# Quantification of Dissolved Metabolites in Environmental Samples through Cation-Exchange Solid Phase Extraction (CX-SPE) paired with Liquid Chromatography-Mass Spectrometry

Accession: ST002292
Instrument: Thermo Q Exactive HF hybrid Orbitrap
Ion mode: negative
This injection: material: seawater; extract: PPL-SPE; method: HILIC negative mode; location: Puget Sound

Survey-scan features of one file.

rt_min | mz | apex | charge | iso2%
7.51 | 191.094 | 1.5e5 | - | -
7.51 | 178.062 | 1.4e5 | - | -
7.51 | 183.067 | 1.3e5 | - | -
7.51 | 158.072 | 1.3e5 | - | -
7.51 | 160.062 | 1.3e5 | - | -
7.51 | 174.078 | 1.3e5 | - | -
7.51 | 203.093 | 1.2e5 | - | -
7.51 | 228.089 | 1.1e5 | - | -
7.51 | 146.035 | 1.1e5 | - | -
7.51 | 174.067 | 1.0e5 | - | -
7.51 | 217.073 | 9.6e4 | - | -
7.51 | 230.105 | 9.3e4 | - | -
7.51 | 243.100 | 9.2e4 | - | -
7.51 | 232.084 | 8.4e4 | - | -
7.51 | 227.105 | 8.3e4 | - | -
7.51 | 241.084 | 8.2e4 | - | -
7.51 | 199.073 | 8.1e4 | - | -
7.51 | 149.083 | 7.7e4 | - | -
7.51 | 257.116 | 7.1e4 | - | -
7.51 | 218.105 | 6.9e4 | - | -
7.51 | 148.062 | 6.8e4 | - | -
7.51 | 219.089 | 6.7e4 | - | -
7.51 | 187.073 | 6.6e4 | - | -
7.51 | 266.117 | 6.0e4 | - | -
7.51 | 178.073 | 5.8e4 | - | -
7.51 | 146.055 | 5.5e4 | - | -
7.51 | 180.078 | 5.4e4 | - | -
7.51 | 251.105 | 5.3e4 | - | -
7.51 | 220.084 | 5.2e4 | - | -
7.51 | 244.084 | 5.2e4 | - | -
7.51 | 158.055 | 5.2e4 | - | -
7.51 | 245.104 | 5.0e4 | - | -
7.51 | 177.041 | 5.0e4 | - | -
7.51 | 248.080 | 4.9e4 | - | -
7.51 | 267.100 | 4.8e4 | - | -
7.51 | 176.046 | 4.7e4 | - | -
7.51 | 264.101 | 4.7e4 | - | -
7.51 | 238.085 | 4.3e4 | - | -
7.51 | 254.104 | 4.0e4 | - | -
7.51 | 151.025 | 3.9e4 | - | -
7.51 | 285.271 | 3.8e4 | - | -
7.52 | 167.034 | 4.5e4 | - | -
7.52 | 227.476 | 3.7e4 | - | -
7.52 | 139.062 | 3.7e4 | - | -
7.55 | 179.057 | 1.6e5 | - | -
7.55 | 94.040 | 8.0e4 | - | -
7.55 | 193.073 | 6.6e4 | - | -
7.55 | 144.975 | 4.5e4 | - | -
7.55 | 79.029 | 4.5e4 | - | -
7.55 | 187.082 | 3.7e4 | - | -
7.57 | 94.997 | 4.9e4 | - | -
7.57 | 172.992 | 4.2e4 | - | -
7.58 | 240.089 | 4.8e4 | - | -
7.58 | 61.005 | 4.8e4 | - | -
7.58 | 155.035 | 4.6e4 | - | -
7.58 | 240.101 | 4.0e4 | - | -
7.60 | 79.956 | 2.2e5 | - | -
7.60 | 61.002 | 1.8e5 | - | -
7.60 | 210.059 | 1.4e5 | - | -
7.60 | 148.112 | 4.6e4 | - | -
7.61 | 61.017 | 1.5e5 | - | -
7.61 | 243.124 | 5.5e4 | - | -
7.61 | 207.050 | 5.1e4 | - | -
7.63 | 211.074 | 6.9e4 | - | -
7.63 | 135.030 | 5.4e4 | - | -
7.63 | 282.111 | 4.7e4 | - | -
7.63 | 259.937 | 4.7e4 | - | -
7.63 | 204.053 | 3.9e4 | - | -
7.64 | 178.996 | 5.9e4 | - | -
7.64 | 100.052 | 5.6e4 | - | -
7.64 | 93.019 | 4.9e4 | - | -
7.66 | 295.119 | 4.1e4 | - | -
7.67 | 109.051 | 4.4e4 | - | -
7.67 | 61.005 | 4.3e4 | - | -
7.72 | 169.052 | 6.2e4 | - | -
7.72 | 162.959 | 6.2e4 | - | -
7.72 | 341.125 | 4.9e4 | - | -
7.72 | 211.912 | 4.0e4 | - | -
7.75 | 164.035 | 8.6e4 | - | -
7.75 | 146.965 | 7.8e4 | - | -
7.75 | 194.906 | 7.1e4 | - | -
7.75 | 312.012 | 6.4e4 | - | -
7.75 | 188.939 | 6.4e4 | - | -
7.75 | 560.877 | 5.5e4 | - | -
7.75 | 273.099 | 3.8e4 | - | -
7.77 | 174.954 | 1.6e5 | - | -
7.77 | 76.987 | 4.1e4 | - | -
7.79 | 348.870 | 4.8e4 | - | -
7.79 | 76.003 | 4.5e4 | - | -
7.80 | 173.957 | 2.5e5 | 1 | -
7.80 | 210.932 | 1.8e5 | - | -
7.80 | 155.946 | 1.1e5 | - | -
7.80 | 288.910 | 9.4e4 | - | -
7.80 | 212.132 | 6.4e4 | - | -
7.80 | 310.903 | 5.6e4 | - | -
7.80 | 61.009 | 4.4e4 | - | -
7.80 | 351.109 | 4.2e4 | - | -
7.80 | 367.104 | 4.2e4 | - | -
7.80 | 147.030 | 3.7e4 | - | -
7.82 | 286.913 | 2.4e5 | - | -
7.82 | 209.934 | 5.3e4 | - | -
7.82 | 136.936 | 4.9e4 | - | -
7.82 | 383.136 | 4.8e4 | - | -
7.82 | 228.070 | 4.0e4 | - | -
7.83 | 272.019 | 1.2e5 | - | -
7.83 | 165.040 | 4.9e4 | - | -
7.83 | 351.146 | 3.8e4 | - | -
7.83 | 315.109 | 3.7e4 | - | -
7.85 | 162.067 | 2.4e5 | - | -
7.85 | 108.019 | 2.3e5 | - | -
7.85 | 80.011 | 1.9e5 | - | -
7.85 | 160.062 | 1.9e5 | - | -
7.85 | 134.071 | 1.6e5 | - | -
7.85 | 152.046 | 1.4e5 | - | -
7.85 | 111.019 | 1.2e5 | - | -
7.85 | 191.094 | 1.0e5 | - | -
7.85 | 203.094 | 9.7e4 | - | -
7.85 | 193.073 | 9.7e4 | - | -
7.85 | 164.046 | 9.0e4 | - | -
7.85 | 164.082 | 8.4e4 | - | -
7.85 | 94.040 | 8.4e4 | - | -
7.85 | 140.046 | 8.2e4 | - | -
7.85 | 104.024 | 7.8e4 | - | -
7.85 | 137.046 | 7.8e4 | - | -
7.85 | 218.068 | 7.4e4 | - | -
7.85 | 346.806 | 6.6e4 | - | -
7.85 | 146.054 | 6.1e4 | - | -
7.85 | 101.035 | 5.7e4 | - | -
7.85 | 217.073 | 5.4e4 | - | -
7.85 | 164.065 | 5.2e4 | - | -
7.85 | 88.003 | 4.5e4 | - | -
7.85 | 309.099 | 4.5e4 | - | -
7.85 | 393.010 | 4.0e4 | - | -
7.85 | 215.069 | 3.7e4 | - | -
7.85 | 283.119 | 3.6e4 | - | -
7.86 | 177.078 | 2.3e5 | - | -
7.86 | 173.083 | 2.3e5 | - | -
7.86 | 200.094 | 2.2e5 | - | -
7.86 | 198.078 | 2.1e5 | - | -
7.86 | 202.073 | 2.0e5 | - | -
7.86 | 161.046 | 1.7e5 | - | -
7.86 | 172.062 | 1.6e5 | - | -
7.86 | 119.024 | 1.5e5 | - | -
7.86 | 225.089 | 1.4e5 | - | -
7.86 | 160.051 | 1.2e5 | - | -
7.86 | 139.050 | 1.2e5 | - | -
7.86 | 216.089 | 1.1e5 | - | -
7.86 | 174.078 | 1.0e5 | - | -
7.86 | 228.089 | 1.0e5 | - | -
7.86 | 239.106 | 1.0e5 | - | -
7.86 | 174.067 | 9.8e4 | - | -
7.86 | 178.062 | 9.8e4 | - | -
7.86 | 133.059 | 9.0e4 | - | -
7.86 | 151.062 | 9.0e4 | - | -
7.86 | 188.094 | 8.8e4 | - | -
7.86 | 243.100 | 8.6e4 | - | -
7.86 | 158.046 | 8.4e4 | - | -
7.86 | 214.109 | 7.6e4 | - | -
7.86 | 191.057 | 7.6e4 | - | -
7.86 | 84.019 | 7.3e4 | - | -
7.86 | 154.062 | 7.2e4 | - | -
7.86 | 227.105 | 7.1e4 | - | -
7.86 | 149.083 | 6.9e4 | - | -
7.86 | 219.089 | 6.6e4 | - | -
7.86 | 379.140 | 6.5e4 | - | -
7.86 | 220.084 | 6.3e4 | - | -
7.86 | 201.089 | 6.2e4 | - | -
7.86 | 215.105 | 6.2e4 | - | -
7.86 | 231.124 | 6.0e4 | - | -
7.86 | 180.077 | 5.9e4 | - | -
7.86 | 112.051 | 5.4e4 | - | -
7.86 | 126.066 | 5.4e4 | - | -
7.86 | 164.057 | 5.2e4 | - | -
7.86 | 141.066 | 5.0e4 | - | -
7.86 | 282.111 | 4.8e4 | - | -
7.86 | 135.970 | 4.7e4 | - | -
7.86 | 153.030 | 4.6e4 | - | -
7.86 | 309.109 | 4.5e4 | - | -
7.86 | 366.036 | 4.5e4 | - | -
7.86 | 172.070 | 4.4e4 | - | -
7.86 | 252.101 | 4.3e4 | - | -
7.86 | 297.110 | 4.3e4 | - | -
7.86 | 176.046 | 3.8e4 | - | -
7.86 | 189.041 | 3.7e4 | - | -
7.86 | 152.082 | 3.6e4 | - | -
7.88 | 134.864 | 8.7e4 | - | -
7.88 | 346.872 | 6.8e4 | - | -
7.88 | 125.899 | 5.2e4 | - | -
7.88 | 240.089 | 5.1e4 | - | -
7.88 | 244.084 | 4.9e4 | - | -
7.88 | 169.052 | 4.3e4 | - | -
7.88 | 127.075 | 4.0e4 | - | -
7.88 | 204.072 | 3.8e4 | - | -
7.88 | 253.121 | 3.8e4 | - | -
7.89 | 132.867 | 1.3e5 | - | -
7.89 | 471.944 | 6.8e4 | - | -
7.89 | 257.116 | 5.5e4 | - | -
7.89 | 159.030 | 5.3e4 | - | -
7.89 | 266.116 | 4.9e4 | - | -
7.89 | 292.892 | 4.6e4 | - | -
7.89 | 132.039 | 4.4e4 | - | -
7.89 | 312.173 | 3.8e4 | - | -
7.89 | 182.058 | 3.6e4 | - | -
7.89 | 295.119 | 3.6e4 | - | -
7.91 | 212.019 | 5.2e4 | - | -
7.91 | 348.804 | 4.1e4 | - | -
7.91 | 139.975 | 4.0e4 | - | -
7.92 | 123.901 | 1.1e5 | - | -
7.92 | 156.944 | 7.8e4 | - | -
7.92 | 233.924 | 6.4e4 | - | -
7.94 | 257.940 | 1.3e5 | - | -
7.94 | 113.023 | 7.7e4 | - | -
7.94 | 267.074 | 5.1e4 | - | -
7.94 | 287.912 | 4.2e4 | - | -
7.97 | 61.018 | 1.2e5 | - | -
7.97 | 94.963 | 4.7e4 | - | -
7.97 | 189.066 | 3.7e4 | - | -
7.97 | 200.174 | 3.6e4 | - | -
7.99 | 178.815 | 6.4e4 | - | -
7.99 | 117.045 | 5.6e4 | - | -
7.99 | 310.130 | 5.5e4 | - | -
7.99 | 281.104 | 5.2e4 | - | -
7.99 | 299.078 | 4.4e4 | - | -
7.99 | 211.912 | 4.0e4 | - | -
8.01 | 96.969 | 6.0e4 | - | -
8.01 | 94.996 | 6.0e4 | - | -
8.01 | 229.108 | 5.4e4 | - | -
8.01 | 337.130 | 4.0e4 | - | -
8.02 | 134.972 | 5.1e4 | - | -
8.02 | 258.922 | 4.9e4 | - | -
8.02 | 259.732 | 4.8e4 | - | -
8.02 | 313.130 | 4.3e4 | - | -
8.04 | 257.734 | 5.7e4 | - | -
8.05 | 410.837 | 8.8e4 | - | -
8.05 | 408.840 | 6.2e4 | - | -
8.05 | 227.468 | 4.6e4 | - | -
8.05 | 312.852 | 3.7e4 | - | -
8.07 | 314.849 | 6.0e4 | - | -
8.08 | 141.001 | 1.1e5 | - | -
8.08 | 320.841 | 5.9e4 | - | -
8.08 | 225.077 | 4.1e4 | - | -
8.08 | 152.071 | 4.0e4 | - | -
8.10 | 61.115 | 2.2e5 | - | -
8.10 | 102.055 | 1.3e5 | - | -
8.10 | 281.249 | 7.0e4 | - | -
8.10 | 211.061 | 5.2e4 | - | -
8.11 | 253.884 | 1.3e5 | - | -
8.11 | 322.839 | 1.3e5 | - | -
8.11 | 212.018 | 5.9e4 | - | -
8.11 | 378.146 | 5.1e4 | - | -
8.11 | 463.128 | 5.0e4 | - | -
8.11 | 397.115 | 4.0e4 | - | -
8.13 | 360.872 | 2.5e5 | - | -
8.13 | 80.877 | 1.1e5 | - | -
8.13 | 80.954 | 9.9e4 | - | -
8.13 | 61.027 | 9.5e4 | - | -
8.13 | 78.881 | 9.2e4 | - | -
8.13 | 78.954 | 8.9e4 | - | -
8.13 | 307.678 | 5.9e4 | - | -
8.13 | 166.093 | 4.3e4 | - | -
8.13 | 379.104 | 4.1e4 | - | -
8.15 | 299.114 | 8.3e4 | - | -
8.15 | 304.681 | 6.7e4 | - | -
8.15 | 306.679 | 4.5e4 | - | -
8.15 | 108.995 | 3.8e4 | - | -
8.16 | 220.767 | 1.8e5 | - | -
8.16 | 108.019 | 1.6e5 | - | -
8.16 | 120.908 | 9.7e4 | - | -
8.16 | 269.961 | 9.4e4 | - | -
8.16 | 227.471 | 8.2e4 | - | -
8.16 | 226.761 | 7.7e4 | - | -
8.16 | 61.010 | 6.4e4 | - | -
8.16 | 381.156 | 5.5e4 | - | -
8.16 | 147.019 | 5.1e4 | - | -
8.16 | 171.847 | 4.8e4 | - | -
8.16 | 228.070 | 4.6e4 | - | -
8.16 | 78.737 | 4.6e4 | - | -
8.16 | 241.084 | 4.3e4 | - | -
8.16 | 257.116 | 4.1e4 | - | -
8.18 | 122.035 | 2.5e5 | - | -
8.18 | 90.009 | 2.4e5 | - | -
8.18 | 173.083 | 2.0e5 | - | -
8.18 | 94.913 | 1.6e5 | - | -
8.18 | 96.911 | 1.5e5 | - | -
8.18 | 185.083 | 1.4e5 | - | -
8.18 | 69.008 | 1.4e5 | - | -
8.18 | 179.057 | 1.3e5 | - | -
8.18 | 210.078 | 1.2e5 | - | -
8.18 | 390.822 | 8.2e4 | - | -
8.18 | 240.992 | 7.7e4 | - | -
8.18 | 389.670 | 7.5e4 | - | -
8.18 | 191.094 | 7.3e4 | - | -
8.18 | 94.962 | 5.4e4 | - | -
8.18 | 296.016 | 4.3e4 | - | -
8.18 | 93.044 | 4.2e4 | - | -
8.19 | 178.844 | 1.6e5 | - | -
8.19 | 201.113 | 1.5e5 | - | -
8.19 | 61.002 | 1.2e5 | - | -
8.19 | 267.963 | 1.1e5 | - | -
8.19 | 391.667 | 7.5e4 | - | -
8.19 | 169.052 | 6.1e4 | - | -
8.19 | 178.073 | 5.5e4 | - | -
8.19 | 88.003 | 4.0e4 | - | -
8.21 | 180.842 | 2.5e5 | - | -
8.21 | 354.878 | 2.4e5 | - | -
8.21 | 158.844 | 2.2e5 | - | -
8.21 | 162.840 | 1.9e5 | - | -
8.21 | 167.053 | 1.5e5 | - | -
8.21 | 168.058 | 1.1e5 | - | -
8.21 | 392.820 | 1.0e5 | - | -
8.21 | 174.078 | 9.3e4 | - | -
8.21 | 118.910 | 9.3e4 | - | -
8.21 | 327.109 | 7.8e4 | - | -
8.21 | 238.994 | 7.1e4 | - | -
8.21 | 205.901 | 6.2e4 | - | -
8.21 | 376.867 | 5.9e4 | - | -
8.21 | 337.094 | 5.9e4 | - | -
8.21 | 195.067 | 5.5e4 | - | -
8.21 | 211.074 | 5.5e4 | - | -
8.21 | 393.913 | 5.0e4 | - | -
8.21 | 273.099 | 4.6e4 | - | -
8.22 | 147.067 | 2.4e5 | - | -
8.22 | 224.763 | 2.3e5 | - | -
8.22 | 175.062 | 2.0e5 | - | -
8.22 | 144.056 | 1.7e5 | - | -
8.22 | 172.062 | 1.4e5 | - | -
8.22 | 200.094 | 1.4e5 | - | -
8.22 | 169.849 | 1.4e5 | - | -
8.22 | 225.089 | 1.3e5 | - | -
8.22 | 160.051 | 1.2e5 | - | -
8.22 | 216.089 | 1.1e5 | - | -
8.22 | 373.608 | 9.5e4 | - | -
8.22 | 230.105 | 8.0e4 | - | -
8.22 | 228.089 | 7.9e4 | - | -
8.22 | 162.078 | 7.9e4 | - | -
8.22 | 203.094 | 7.7e4 | - | -
8.22 | 100.052 | 7.3e4 | - | -
8.22 | 294.689 | 7.2e4 | - | -
8.22 | 110.071 | 7.2e4 | - | -
8.22 | 178.062 | 6.7e4 | - | -
8.22 | 223.074 | 6.0e4 | - | -
8.22 | 255.100 | 5.6e4 | - | -
8.22 | 232.084 | 5.5e4 | - | -
8.22 | 240.089 | 5.5e4 | - | -
8.22 | 205.073 | 5.2e4 | - | -
8.22 | 135.030 | 5.0e4 | - | -
8.22 | 155.036 | 4.2e4 | - | -
8.22 | 326.188 | 3.9e4 | - | -
8.22 | 203.057 | 3.8e4 | - | -
8.22 | 178.054 | 3.8e4 | - | -
8.24 | 256.086 | 2.6e5 | - | -
8.24 | 78.905 | 1.2e5 | - | -
8.24 | 135.067 | 1.2e5 | - | -
8.24 | 156.056 | 7.0e4 | - | -
8.24 | 95.060 | 6.8e4 | - | -
8.24 | 298.014 | 5.9e4 | - | -
8.24 | 174.906 | 5.2e4 | - | -
8.24 | 254.116 | 5.1e4 | - | -
8.24 | 176.904 | 4.6e4 | - | -
8.24 | 148.113 | 4.3e4 | - | -
8.25 | 256.879 | 9.7e4 | - | -
8.25 | 297.154 | 5.5e4 | - | -
8.27 | 299.686 | 1.4e5 | - | -
8.27 | 167.851 | 8.8e4 | - | -
8.27 | 80.877 | 7.3e4 | - | -
8.27 | 182.058 | 5.0e4 | - | -
8.27 | 283.629 | 4.3e4 | - | -
8.27 | 78.954 | 3.7e4 | - | -
8.29 | 255.882 | 1.3e5 | - | -
8.29 | 61.018 | 1.1e5 | - | -
8.29 | 61.036 | 6.5e4 | - | -
8.29 | 94.931 | 5.4e4 | - | -
8.29 | 314.850 | 4.3e4 | - | -
8.29 | 95.028 | 3.6e4 | - | -
8.32 | 410.837 | 7.8e4 | - | -
8.32 | 408.840 | 5.7e4 | - | -
8.33 | 259.732 | 6.2e4 | - | -
8.33 | 471.944 | 5.1e4 | - | -
8.33 | 257.734 | 4.8e4 | - | -
8.33 | 138.875 | 4.4e4 | - | -
8.35 | 61.027 | 5.8e4 | - | -
8.36 | 117.045 | 5.0e4 | - | -
8.36 | 165.894 | 4.6e4 | - | -
8.36 | 95.984 | 4.6e4 | - | -
8.36 | 393.120 | 4.0e4 | - | -
8.36 | 147.056 | 3.8e4 | - | -
8.38 | 339.905 | 6.1e4 | - | -
8.38 | 178.815 | 6.0e4 | - | -
8.38 | 198.954 | 4.8e4 | - | -
8.39 | 272.019 | 1.2e5 | - | -
8.39 | 163.896 | 5.0e4 | - | -
8.39 | 243.100 | 4.7e4 | - | -
8.43 | 74.993 | 4.0e4 | - | -
8.44 | 144.975 | 5.8e4 | - | -
8.44 | 76.987 | 4.8e4 | - | -
8.46 | 205.073 | 4.8e4 | - | -
8.46 | 109.051 | 4.1e4 | - | -
8.46 | 189.041 | 3.8e4 | - | -
8.47 | 140.046 | 4.4e4 | - | -
8.47 | 94.997 | 4.1e4 | - | -
